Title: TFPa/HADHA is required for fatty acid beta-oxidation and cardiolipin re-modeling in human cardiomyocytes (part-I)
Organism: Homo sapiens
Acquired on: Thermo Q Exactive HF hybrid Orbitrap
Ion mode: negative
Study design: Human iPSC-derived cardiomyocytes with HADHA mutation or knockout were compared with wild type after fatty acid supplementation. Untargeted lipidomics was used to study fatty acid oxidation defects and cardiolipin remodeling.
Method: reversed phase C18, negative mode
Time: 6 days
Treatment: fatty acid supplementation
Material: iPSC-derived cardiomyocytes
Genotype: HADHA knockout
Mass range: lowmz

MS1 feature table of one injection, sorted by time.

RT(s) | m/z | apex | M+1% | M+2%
311 | 212.0221 | 3.2e5 | - | -
311 | 116.0242 | 2.1e5 | - | -
311 | 142.0399 | 1.6e5 | - | -
311 | 776.5830 | 1.6e5 | - | -
311 | 493.3591 | 3.7e5 | - | -
311 | 450.3150 | 3.4e5 | - | -
311 | 109.0395 | 3.2e5 | - | -
311 | 672.4982 | 3.1e5 | 30 | -
311 | 302.0885 | 2.3e5 | - | -
311 | 121.0395 | 1.9e5 | - | -
311 | 345.1376 | 1.5e5 | - | -
312 | 230.0487 | 2.6e5 | - | -
312 | 790.5023 | 1.5e5 | 80 | -
313 | 269.2126 | 1.2e5 | - | -
313 | 822.4401 | 1.0e6 | 56 | 12
313 | 804.5163 | 4.3e5 | 47 | -
313 | 139.0059 | 3.6e5 | - | -
313 | 722.1498 | 2.4e5 | - | -
313 | 838.5988 | 2.1e5 | - | -
313 | 1054.7895 | 2.0e5 | - | -
313 | 212.9273 | 1.7e5 | - | -
313 | 393.2840 | 1.7e5 | - | -
313 | 381.3737 | 1.2e5 | - | -
314 | 180.6283 | 9.6e5 | - | -
314 | 180.6334 | 5.3e5 | - | -
314 | 180.8791 | 4.1e5 | - | -
314 | 722.8551 | 2.7e5 | - | -
314 | 785.5091 | 2.7e5 | - | -
314 | 180.8843 | 2.4e5 | - | -
314 | 907.5648 | 1.9e5 | 70 | -
314 | 212.0999 | 1.2e5 | - | -
314 | 208.3517 | 1.5e5 | - | -
315 | 852.6132 | 1.0e6 | 49 | -
315 | 212.0182 | 8.1e5 | - | -
315 | 722.1626 | 2.9e5 | - | -
315 | 212.0933 | 2.8e5 | - | -
315 | 715.5759 | 2.5e5 | - | -
315 | 722.8854 | 1.9e5 | - | -
316 | 212.0520 | 1.4e5 | - | -
317 | 843.5937 | 1.0e6 | 25 | -
